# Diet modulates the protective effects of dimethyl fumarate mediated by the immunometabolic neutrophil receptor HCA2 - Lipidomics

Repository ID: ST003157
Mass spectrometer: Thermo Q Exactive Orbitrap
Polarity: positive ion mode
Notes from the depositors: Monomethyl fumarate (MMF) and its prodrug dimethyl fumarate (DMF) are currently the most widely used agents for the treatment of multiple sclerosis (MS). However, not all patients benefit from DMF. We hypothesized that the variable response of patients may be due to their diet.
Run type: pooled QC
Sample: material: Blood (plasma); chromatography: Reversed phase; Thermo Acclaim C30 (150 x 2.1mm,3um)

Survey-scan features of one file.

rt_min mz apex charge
12.58 984.590 2.3e5 1
12.58 439.378 2.2e5 -
12.58 657.582 2.2e5 -
12.58 813.518 2.0e5 -
12.58 1120.565 1.6e5 1
12.58 1096.519 1.5e5 1
12.58 1188.552 1.4e5 -
12.58 1032.547 1.1e5 -
12.61 766.611 1.5e6 1
12.61 1243.525 1.6e5 -
12.61 685.436 1.5e5 -
12.61 704.560 1.4e5 -
12.64 1011.601 1.5e5 -
12.67 848.652 1.8e6 1
12.67 943.611 1.8e5 1
12.70 807.636 3.6e6 1
12.70 862.628 2.0e6 1
12.70 1500.853 1.1e6 1
12.70 934.691 6.2e5 1
12.70 1568.841 5.7e5 1
12.70 875.624 4.9e5 1
12.70 884.616 3.5e5 1
12.70 870.635 3.3e5 -
12.70 1438.880 3.3e5 1
12.70 1167.725 2.8e5 2
12.70 1279.825 2.5e5 -
12.70 1558.811 2.2e5 -
12.70 1490.366 2.1e5 -
12.70 1636.829 1.7e5 -
12.70 1201.719 1.5e5 -
12.70 1704.817 1.2e5 -
12.73 1473.917 4.1e6 1
12.73 761.922 7.4e5 2
12.73 588.533 4.8e5 1
12.73 1427.106 2.7e5 1
12.73 866.656 2.1e5 -
12.73 742.612 1.7e5 -
12.73 548.540 1.5e5 -
12.73 829.909 1.5e5 2
12.73 1253.810 1.3e5 -
12.77 615.496 5.5e6 1
12.77 852.570 2.4e6 1
12.77 781.621 2.3e6 1
12.77 575.504 1.1e6 1
12.77 610.541 1.1e6 1
12.77 920.557 4.6e5 -
12.83 641.511 5.2e6 1
12.83 728.559 2.2e6 1
12.83 794.602 2.0e6 1
12.83 1403.104 1.5e6 1
12.83 821.621 5.9e5 -
12.83 716.596 4.8e5 -
12.83 797.589 4.5e5 -
12.83 960.707 4.1e5 -
12.83 1155.726 2.7e5 -
12.87 1429.120 5.0e6 1
12.87 754.574 4.4e6 1
12.87 601.518 3.0e6 1
12.87 636.556 2.7e6 1
12.87 1572.191 2.4e6 1
12.87 1550.206 2.1e6 1
12.87 613.556 1.2e6 1
12.87 1191.393 1.2e6 2
12.87 776.555 6.2e5 -
12.87 1203.411 3.4e5 -
12.87 872.613 3.4e5 -
12.87 824.103 2.6e5 -
12.92 1238.397 2.7e6 2
12.92 850.630 2.0e6 1
12.92 1624.219 1.8e6 1
12.92 892.601 1.6e6 -
12.92 2387.827 1.2e6 -
12.92 751.524 1.1e6 1
12.92 1666.695 1.1e6 -
12.92 847.663 1.1e6 -
12.92 1542.182 9.7e5 1
12.92 2385.810 8.7e5 -
12.92 844.591 8.4e5 2
12.92 1683.180 7.5e5 -
12.92 1640.184 6.5e5 1
12.92 1267.379 5.6e5 2
12.92 1218.415 5.2e5 -
12.92 872.567 5.1e5 1
12.92 1318.408 5.0e5 -
12.92 871.561 5.0e5 -
12.92 1301.868 5.0e5 2
12.92 1584.214 4.8e5 -
12.92 1803.167 3.6e5 -
12.92 1225.891 3.2e5 -
12.92 1218.916 3.1e5 -
12.92 1008.546 2.9e5 -
12.92 1126.764 2.7e5 -
12.92 1258.410 2.4e5 -
12.97 1621.260 5.8e6 1
12.97 1666.193 5.7e6 1
12.97 788.677 4.8e6 1
12.97 1598.708 4.5e6 1
12.97 788.556 4.2e6 1
12.97 826.571 4.1e6 1
12.97 826.630 3.0e6 1
12.97 1215.931 2.6e6 2
12.97 788.519 2.5e6 1
12.97 1632.701 2.3e6 2
12.97 799.606 2.2e6 2
12.97 1272.389 1.4e6 2
12.97 1193.411 1.4e6 2
12.97 1610.231 1.4e6 2
12.97 788.736 1.3e6 1
12.97 1734.180 1.1e6 1
12.97 1992.512 1.1e6 2
12.97 1587.716 9.7e5 2
12.97 1306.386 9.1e5 2
12.97 1249.927 8.9e5 2
12.97 1645.224 7.4e5 1
12.97 810.534 7.3e5 -
12.97 990.704 7.2e5 -
12.97 1233.378 6.9e5 2
12.97 1246.891 6.7e5 1
12.97 1283.916 6.6e5 2
12.97 770.570 6.0e5 -
12.97 1596.186 5.4e5 1
12.97 1679.207 5.2e5 -
12.97 1340.379 5.1e5 2
12.97 1280.891 4.7e5 -
12.97 848.614 4.4e5 -
12.97 940.555 3.0e5 1
12.97 780.590 2.5e5 -
13.03 811.099 3.3e6 1
13.03 868.556 1.9e6 1
13.03 901.637 1.8e6 1
13.03 1689.243 9.0e5 1
13.03 822.124 8.6e5 -
13.03 1245.909 6.5e5 -
13.03 849.615 4.8e5 -
13.03 947.073 4.4e5 -
13.03 894.563 4.3e5 -
13.03 912.578 4.3e5 2
13.03 810.699 3.9e5 -
13.08 946.573 4.0e6 1
13.08 895.576 2.4e6 1
13.08 893.602 1.0e6 1
13.08 960.591 6.9e5 1
13.08 936.544 6.6e5 1
13.08 1374.873 5.3e5 2
13.08 969.625 5.0e5 -
13.08 1096.566 4.2e5 1
13.08 1072.517 3.7e5 -
13.08 1037.611 2.8e5 -
13.12 864.648 2.2e6 1
13.12 1014.562 1.9e6 1
13.12 1082.548 1.2e6 1
13.12 1028.575 5.8e5 -
13.12 1004.529 4.9e5 -
13.12 963.566 4.0e5 1
13.12 1218.523 3.8e5 -
13.12 742.610 3.0e5 -
13.12 1009.550 2.1e5 -
13.12 886.589 1.3e5 -
13.16 1150.536 5.4e5 1
13.16 1593.245 3.4e5 -
13.16 984.708 3.2e5 -
13.16 886.629 3.2e5 1
13.16 686.573 2.8e5 1
13.16 782.654 2.5e5 1
13.16 1479.137 2.1e5 -
13.16 1140.507 1.9e5 1
13.19 804.632 1.0e6 1
13.19 691.529 6.3e5 1
13.19 1482.906 3.6e5 1
13.19 764.642 3.5e5 1
13.19 1164.553 2.6e5 -
13.19 1189.791 2.4e5 1
13.19 1499.932 2.1e5 1
13.19 1167.811 1.9e5 -
13.19 1077.532 1.4e5 -
13.22 1504.887 2.6e5 1
13.22 929.733 2.5e5 -
13.22 734.606 1.9e5 -
13.22 1073.522 1.6e5 -
13.25 730.576 1.6e6 1
13.25 589.556 5.5e5 1
13.25 752.558 4.4e5 1
13.25 876.570 2.2e5 -
13.25 1167.526 1.5e5 -
13.25 842.528 1.2e5 -
13.29 837.618 3.8e6 -
13.29 807.636 2.9e6 1
13.29 904.602 1.8e6 1
13.29 860.615 1.6e6 1
13.29 778.577 1.1e6 1
13.29 698.256 8.2e5 1
13.29 1398.151 7.0e5 1
13.29 972.591 5.2e5 1
13.29 738.625 4.0e5 1
13.29 756.637 3.5e5 1
13.29 928.603 3.5e5 1
13.29 822.539 2.8e5 -
13.29 800.558 2.7e5 1
13.29 774.541 2.5e5 1
13.29 814.553 2.2e5 1
13.29 1011.600 1.9e5 1
13.29 991.708 1.8e5 -
13.29 968.711 1.6e5 1
13.29 918.622 1.5e5 -
13.32 570.548 2.4e6 1
13.32 822.637 2.1e6 1
13.32 1198.093 1.8e6 1
13.32 605.585 1.5e6 1
13.32 778.619 1.2e6 1
13.32 875.624 6.0e5 1
13.32 626.515 5.7e5 1
13.32 844.620 4.2e5 1
13.32 1040.580 2.7e5 1
13.32 1424.167 2.7e5 1
13.32 921.594 2.7e5 1
13.32 678.528 2.5e5 -
13.32 569.542 1.9e5 -
13.32 299.258 1.7e5 -
13.32 346.333 1.6e5 -
13.36 609.534 9.1e5 -
13.36 1197.086 2.4e5 -
13.36 943.612 2.2e5 1
13.36 790.534 2.2e5 1
13.36 1108.568 2.0e5 1
13.36 807.576 1.6e5 -
13.36 1176.554 1.2e5 -
13.36 760.622 1.2e5 1
13.40 746.572 1.4e6 1
13.40 605.552 7.0e5 1
13.40 768.554 3.9e5 1
13.40 837.683 1.8e5 -
13.40 858.523 1.7e5 -
13.40 821.623 1.3e5 -
13.40 926.513 1.3e5 -
13.43 798.639 1.2e6 1
13.43 841.652 9.0e5 -
13.43 667.529 3.5e5 1
13.43 780.628 3.3e5 -
13.43 890.666 2.6e5 1
13.43 790.542 2.5e5 1
13.46 1470.908 2.2e5 1
13.46 1492.891 1.6e5 1
13.46 641.589 1.4e5 1
13.49 942.697 3.4e5 1
13.52 830.650 1.8e6 1
13.52 628.605 2.1e5 1
13.54 824.653 1.4e6 1
13.54 790.656 3.7e5 1
13.54 808.670 3.4e5 1
13.57 788.679 1.2e5 -
13.57 548.505 1.1e5 1
13.59 553.461 1.3e5 1
13.62 872.655 4.2e5 1
13.62 765.563 1.1e5 -
13.65 766.574 1.3e5 1
13.70 565.568 6.0e5 1
13.70 587.550 4.6e5 1
13.72 665.589 2.1e5 1
13.72 852.646 1.9e5 1
13.74 810.639 2.1e5 -
13.74 761.655 1.2e5 1
13.78 826.632 5.8e5 1
13.80 846.639 1.5e6 1
13.80 831.696 6.7e5 1
13.80 805.639 2.3e5 1
13.80 853.683 1.8e5 1
13.80 639.573 1.7e5 1
13.83 860.580 1.3e5 1
13.83 855.625 1.1e5 1
13.86 821.652 2.1e6 1
13.86 768.931 5.5e5 2
13.86 889.641 4.5e5 1
13.86 868.621 2.5e5 1
13.86 957.629 1.7e5 1
13.86 756.592 1.4e5 1
13.86 1025.617 1.2e5 1
13.86 836.919 1.2e5 2
13.89 1470.909 3.9e6 1
13.89 1492.890 2.4e6 1
13.89 1487.936 1.7e6 1
13.89 1514.872 5.7e5 1
13.89 1582.860 3.3e5 1
13.89 964.732 1.2e5 1
13.89 986.716 1.2e5 1
13.89 1572.834 1.2e5 1
13.92 866.669 8.9e5 1
13.92 682.636 3.5e5 1
13.92 844.690 3.2e5 1
14.02 662.574 2.1e5 1
14.02 1010.724 1.8e5 1
14.05 667.529 9.6e5 1
14.05 780.593 7.5e5 1
14.05 693.545 3.4e5 1
14.05 805.682 3.1e5 1
14.05 830.608 2.4e5 1
14.05 829.684 2.3e5 1
14.05 802.579 1.9e5 1
14.05 824.557 1.7e5 1
14.08 776.619 6.5e5 1
14.08 874.670 4.4e5 1
14.10 754.577 1.7e5 1
14.10 768.592 1.4e5 1
14.13 656.621 2.1e5 1
14.13 818.675 1.4e5 1
14.16 773.655 1.9e6 1
14.18 506.530 1.9e5 1
14.21 795.638 4.3e5 1
14.23 804.591 1.5e6 1
14.23 864.650 5.1e5 1
14.23 848.557 3.5e5 1
14.23 862.630 3.4e5 1
14.23 827.576 2.0e5 -
14.23 799.641 1.7e5 -
14.23 984.531 1.3e5 1
14.26 840.649 2.8e6 1
14.26 824.615 8.5e5 1
14.26 892.603 3.4e5 1
14.26 916.543 1.4e5 1
14.26 773.625 1.2e5 -
14.29 870.635 3.1e5 1
14.29 825.687 2.0e5 1
14.29 862.592 1.7e5 -
14.29 857.638 1.4e5 1
14.29 930.618 1.3e5 -
14.32 818.646 6.1e5 1
14.32 884.575 1.8e5 1
14.32 888.645 1.7e5 -
14.32 685.436 1.3e5 -
14.34 848.653 2.5e6 1
14.34 866.663 1.5e6 1
14.34 1203.805 1.1e5 -
14.37 828.692 3.9e5 1
14.37 778.656 1.5e5 1
14.40 666.639 3.8e5 1
14.40 936.704 1.9e5 1
14.40 444.930 1.3e5 -
14.42 1083.929 2.6e6 1
14.42 1078.973 2.3e6 1
14.42 641.587 6.9e5 1
14.42 1099.903 3.7e5 1
14.42 826.572 3.7e5 -
14.42 570.547 2.5e5 -
14.42 832.621 1.8e5 1
14.42 894.556 1.5e5 1
14.42 430.914 1.1e5 -
14.42 589.531 1.1e5 1
14.45 569.432 4.6e6 1
14.45 531.477 2.3e6 1
14.45 782.605 1.8e6 1
14.45 822.635 1.7e6 1
14.45 663.453 6.0e5 1
14.45 535.472 3.6e5 1
14.45 576.535 2.5e5 1
14.45 492.441 2.1e5 1
14.45 479.409 2.0e5 1
14.45 844.619 1.9e5 1
14.45 900.684 1.8e5 1
14.45 962.544 1.1e5 1
14.48 591.495 1.0e6 1
14.48 756.590 3.2e5 1
14.48 852.644 2.0e5 -
14.48 962.720 1.5e5 1
14.48 338.341 1.3e5 -
14.48 770.649 1.1e5 1
14.48 401.341 1.1e5 -
14.51 792.631 4.0e5 1
14.51 1121.963 1.3e5 1
14.51 771.606 1.2e5 -
14.55 986.721 1.9e6 1
14.55 748.621 1.5e6 1
14.55 821.650 1.2e6 -
14.55 1484.919 3.8e5 1
14.55 640.624 3.7e5 1
14.55 889.639 3.5e5 1
14.55 1030.685 1.8e5 1
14.55 752.640 1.3e5 1
14.55 1025.614 1.1e5 1
14.57 577.519 1.6e6 1
14.57 612.556 9.5e5 1
14.57 730.574 7.6e5 1
14.57 1147.982 4.9e5 1
14.57 1008.703 2.3e5 1
14.57 752.557 1.9e5 1
14.57 1502.951 1.8e5 1
14.57 774.540 1.7e5 1
14.57 685.498 1.4e5 1
14.57 313.273 1.2e5 -
14.57 627.534 1.1e5 -
14.60 667.527 7.8e5 1
14.60 1173.999 2.3e5 1
14.60 662.572 2.0e5 1
14.60 1212.035 1.7e5 1
14.60 957.627 1.4e5 1
14.64 806.605 2.4e6 1
14.64 850.570 4.7e5 1
14.64 665.586 3.5e5 1
14.64 1238.049 2.5e5 1
14.64 617.585 2.2e5 1
14.64 719.558 1.9e5 1
14.64 994.715 1.5e5 1
